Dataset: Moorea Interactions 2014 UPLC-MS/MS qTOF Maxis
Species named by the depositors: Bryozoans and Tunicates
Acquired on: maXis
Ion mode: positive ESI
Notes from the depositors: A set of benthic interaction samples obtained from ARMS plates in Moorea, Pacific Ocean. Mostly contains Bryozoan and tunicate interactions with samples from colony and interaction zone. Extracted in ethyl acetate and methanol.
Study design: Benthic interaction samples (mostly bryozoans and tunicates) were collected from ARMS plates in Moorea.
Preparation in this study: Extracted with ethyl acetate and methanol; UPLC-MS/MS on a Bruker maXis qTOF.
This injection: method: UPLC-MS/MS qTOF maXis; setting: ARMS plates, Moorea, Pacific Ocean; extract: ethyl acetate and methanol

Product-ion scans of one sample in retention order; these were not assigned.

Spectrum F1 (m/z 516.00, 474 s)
516.00 ... 100.00
247.97 ... 87.35
343.95 ... 50.63
183.95 ... 47.46
449.99 ... 37.96
133.00 ... 36.08
269.97 ... 36.08
284.15 ... 34.81
445.00 ... 34.81
176.94 ... 32.91
137.04 ... 32.28
67.30 ... 30.37
152.96 ... 30.37
403.90 ... 29.74
339.98 ... 29.13
212.93 ... 28.49
396.09 ... 28.49
205.86 ... 27.86
275.95 ... 27.86
448.94 ... 27.86
116.28 ... 27.22
183.97 ... 27.22
194.97 ... 26.59
265.96 ... 26.59
316.97 ... 26.59
360.84 ... 26.59
262.96 ... 25.95
396.94 ... 25.95
397.09 ... 25.95
426.06 ... 25.95
201.99 ... 25.32
226.81 ... 25.32
266.98 ... 25.32
457.02 ... 25.32
209.25 ... 24.68
216.83 ... 24.68

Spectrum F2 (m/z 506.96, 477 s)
196.95 ... 100.00
506.97 ... 83.01
434.92 ... 53.61
178.95 ... 52.93
416.93 ... 52.29
447.00 ... 43.80
507.02 ... 43.80
394.93 ... 40.53
335.93 ... 39.87
504.01 ... 37.92
133.01 ... 37.26
235.97 ... 36.60
265.94 ... 35.94
150.98 ... 34.64
192.96 ... 33.33
445.02 ... 33.33
416.99 ... 32.03
465.81 ... 32.03
117.65 ... 31.37
183.96 ... 31.37
192.42 ... 30.71
444.68 ... 30.71
447.99 ... 30.05
450.93 ... 30.05
197.96 ... 29.42
206.88 ... 29.42
347.00 ... 29.42
120.99 ... 28.76
333.10 ... 28.76
336.05 ... 28.76
370.90 ... 28.76
394.91 ... 28.76
504.98 ... 28.76
267.85 ... 28.10
371.63 ... 28.10
391.95 ... 28.10

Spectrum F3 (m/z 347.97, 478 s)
219.03 ... 100.00
179.02 ... 55.08
220.04 ... 53.17
76.46 ... 41.77
219.07 ... 41.14
348.03 ... 33.54
227.46 ... 32.91
320.71 ... 32.91
334.93 ... 32.28
260.94 ... 31.64
121.02 ... 31.01
337.94 ... 28.49
303.90 ... 27.86
190.89 ... 27.22
128.24 ... 26.59
294.98 ... 26.59
322.06 ... 26.59
323.99 ... 26.59
179.86 ... 25.95
332.05 ... 25.95
295.02 ... 25.32
116.62 ... 24.68
153.93 ... 24.68
177.39 ... 24.68
293.01 ... 24.68
263.05 ... 24.05
290.97 ... 24.05
203.01 ... 23.41
335.93 ... 23.41
289.02 ... 22.79
291.04 ... 22.79
316.93 ... 22.79
71.43 ... 22.16
237.00 ... 21.52
109.03 ... 20.89
204.01 ... 20.89

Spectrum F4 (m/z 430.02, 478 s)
430.01 ... 100.00
430.07 ... 35.35
426.98 ... 32.76
115.98 ... 25.85
279.89 ... 25.44
340.95 ... 25.00
266.97 ... 24.13
428.03 ... 24.13
327.01 ... 23.71
409.02 ... 22.84
138.90 ... 22.41
149.00 ... 21.98
400.02 ... 21.12
311.23 ... 20.69
409.47 ... 20.69
175.04 ... 20.26
226.81 ... 20.26
389.89 ... 19.82
251.99 ... 19.40
302.02 ... 19.40
354.82 ... 19.40
178.99 ... 18.97
412.13 ... 18.97
204.53 ... 18.53
297.07 ... 18.53
317.96 ... 18.53
369.98 ... 18.53
275.01 ... 18.10
368.98 ... 17.68
153.09 ... 17.24
158.86 ... 17.24
349.05 ... 17.24
390.99 ... 16.81
393.08 ... 16.81
418.99 ... 16.81
427.96 ... 16.38

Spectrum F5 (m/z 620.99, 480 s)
620.99 ... 100.00
562.97 ... 44.90
228.05 ... 42.14
535.00 ... 32.40
552.90 ... 32.40
214.04 ... 31.03
216.78 ... 27.32
422.00 ... 26.86
350.67 ... 25.93
170.95 ... 25.00
421.00 ... 24.54
349.06 ... 24.07
290.96 ... 23.14
182.94 ... 22.22
358.14 ... 22.22
220.98 ... 21.77
292.95 ... 21.30
392.63 ... 21.30
618.97 ... 21.30
619.08 ... 21.30
256.94 ... 20.84
344.95 ... 20.84
376.08 ... 20.84
379.09 ... 20.84
210.05 ... 20.37
386.96 ... 20.37
409.00 ... 20.37
334.99 ... 19.91
113.72 ... 19.45
210.02 ... 19.45
266.98 ... 19.45
335.02 ... 19.45
313.01 ... 18.98
368.90 ... 18.98
563.01 ... 18.98
511.00 ... 18.52

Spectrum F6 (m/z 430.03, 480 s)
430.01 ... 100.00
428.19 ... 28.08
334.96 ... 27.25
429.79 ... 24.68
409.01 ... 22.97
327.36 ... 22.13
409.52 ... 22.13
176.88 ... 19.58
334.99 ... 19.58
331.00 ... 19.15
347.96 ... 19.15
429.90 ... 19.15
145.01 ... 18.73
301.02 ... 18.73
358.98 ... 18.73
402.50 ... 18.73
256.16 ... 18.30
312.98 ... 18.30
311.11 ... 17.87
157.95 ... 17.44
251.98 ... 17.44
323.38 ... 17.44
272.93 ... 17.02
316.14 ... 17.02
321.02 ... 17.02
284.06 ... 16.60
386.96 ... 16.60
414.93 ... 16.60
421.04 ... 16.60
428.07 ... 16.60
167.97 ... 16.17
333.65 ... 16.17
184.95 ... 15.75
317.95 ... 15.75
346.98 ... 15.75
427.97 ... 15.75

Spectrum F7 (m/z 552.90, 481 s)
552.90 ... 100.00
548.98 ... 33.79
549.99 ... 27.03
550.94 ... 26.59
549.90 ... 24.78
256.10 ... 24.33
124.92 ... 23.43
67.91 ... 22.97
136.97 ... 22.97
321.15 ... 22.97
260.99 ... 22.07
250.95 ... 21.62
123.49 ... 21.17
175.95 ... 21.17
234.95 ... 20.72
384.91 ... 20.72
108.86 ... 20.28
466.92 ... 20.28
104.04 ... 19.82
185.00 ... 19.82
314.02 ... 19.82
427.69 ... 19.82
338.12 ... 19.37
142.67 ... 18.92
374.03 ... 18.92
482.00 ... 18.92
205.02 ... 18.47
484.88 ... 18.47
411.52 ... 18.02
191.01 ... 17.57
221.01 ... 17.57
230.74 ... 17.57
318.99 ... 17.57
462.02 ... 17.57
376.95 ... 17.11
393.84 ... 17.11

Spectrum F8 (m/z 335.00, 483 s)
313.00 ... 100.00
178.99 ... 46.14
109.03 ... 42.31
223.98 ... 42.31
224.99 ... 39.99
244.91 ... 38.45
225.07 ... 37.70
88.96 ... 36.91
314.00 ... 36.91
296.00 ... 35.38
107.02 ... 34.62
210.90 ... 33.84
176.88 ... 33.08
91.01 ... 32.30
108.93 ... 31.54
126.85 ... 31.54
325.57 ... 31.54
96.67 ... 30.76
224.17 ... 30.76
268.70 ... 30.76
135.03 ... 30.00
155.98 ... 30.00
295.01 ... 29.22
137.89 ... 28.47
207.08 ... 28.47
265.98 ... 28.47
286.99 ... 27.69
227.72 ... 26.15
238.95 ... 26.15
162.84 ... 25.39
303.88 ... 25.39
331.00 ... 24.61
167.92 ... 23.84
223.46 ... 23.84
290.94 ... 23.07
192.26 ... 22.30

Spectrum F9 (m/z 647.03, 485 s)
335.00 ... 100.00
336.00 ... 26.93
337.01 ... 12.98
333.06 ... 11.71
647.02 ... 8.79
336.88 ... 8.37
171.32 ... 7.95
260.04 ... 7.95
117.12 ... 7.67
315.97 ... 7.67
418.01 ... 7.53
301.01 ... 7.39
423.96 ... 7.39
180.93 ... 7.11
75.84 ... 6.98
370.91 ... 6.98
191.02 ... 6.84
401.04 ... 6.84
511.02 ... 6.70
233.02 ... 6.56
370.96 ... 6.56
472.97 ... 6.56
259.02 ... 6.41
135.01 ... 6.27
240.95 ... 6.27
330.99 ... 6.27
193.93 ... 6.14
344.98 ... 6.00
526.93 ... 6.00
647.04 ... 6.00
334.06 ... 5.86
432.03 ... 5.86
647.11 ... 5.86
308.71 ... 5.72
337.90 ... 5.72
633.01 ... 5.72

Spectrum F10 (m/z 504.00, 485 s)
504.00 ... 100.00
501.99 ... 60.11
233.96 ... 47.19
235.97 ... 47.19
502.04 ... 37.65
391.95 ... 37.08
445.02 ... 35.40
301.03 ... 34.84
254.96 ... 34.28
291.43 ... 33.72
444.02 ... 32.03
389.94 ... 30.91
253.98 ... 30.35
461.66 ... 29.79
321.03 ... 29.22
332.97 ... 29.22
501.02 ... 28.10
302.95 ... 27.54
329.95 ... 25.29
437.04 ... 25.29
440.90 ... 25.29
101.99 ... 24.72
196.96 ... 24.72
201.07 ... 24.72
178.95 ... 24.16
217.98 ... 23.60
222.98 ... 23.60
278.97 ... 23.60
331.96 ... 23.60
502.12 ... 23.03
124.66 ... 22.47
164.95 ... 22.47
318.93 ... 22.47
331.01 ... 22.47
402.55 ... 22.47
150.98 ... 21.91

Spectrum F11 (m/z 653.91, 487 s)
636.89 ... 100.00
580.86 ... 78.76
637.89 ... 43.02
581.88 ... 25.00
524.86 ... 20.97
183.95 ... 20.17
93.01 ... 18.54
122.02 ... 15.05
582.89 ... 15.05
527.86 ... 14.25
498.89 ... 13.71
164.59 ... 13.44
344.99 ... 13.17
260.94 ... 12.90
459.95 ... 12.90
98.00 ... 12.63
171.00 ... 12.63
361.04 ... 12.63
583.86 ... 12.63
426.09 ... 12.10
524.84 ... 12.10
234.98 ... 11.83
374.97 ... 11.83
494.11 ... 11.83
360.94 ... 11.56
478.02 ... 11.56
103.01 ... 11.29
324.89 ... 11.29
526.31 ... 11.29
258.01 ... 11.02
321.73 ... 11.02
453.72 ... 11.02
645.39 ... 11.02
120.89 ... 10.75
144.84 ... 10.75
339.06 ... 10.75

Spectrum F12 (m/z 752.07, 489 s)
183.95 ... 100.00
361.04 ... 28.93
167.97 ... 21.40
184.96 ... 16.30
375.04 ... 10.64
364.97 ... 10.31
392.04 ... 9.20
362.04 ... 8.98
394.05 ... 8.65
752.07 ... 8.31
695.02 ... 7.32
749.05 ... 7.21
132.90 ... 6.54
165.95 ... 6.54
185.96 ... 6.54
277.04 ... 6.43
364.02 ... 6.32
120.47 ... 6.21
750.05 ... 6.21
117.91 ... 5.99
168.97 ... 5.99
173.02 ... 5.87
243.06 ... 5.87
106.39 ... 5.65
195.02 ... 5.65
433.02 ... 5.65
57.85 ... 5.43
125.97 ... 5.43
189.33 ... 5.43
123.04 ... 5.32
434.49 ... 5.21
440.03 ... 5.21
487.84 ... 5.10
105.98 ... 4.99
133.01 ... 4.88
308.12 ... 4.88
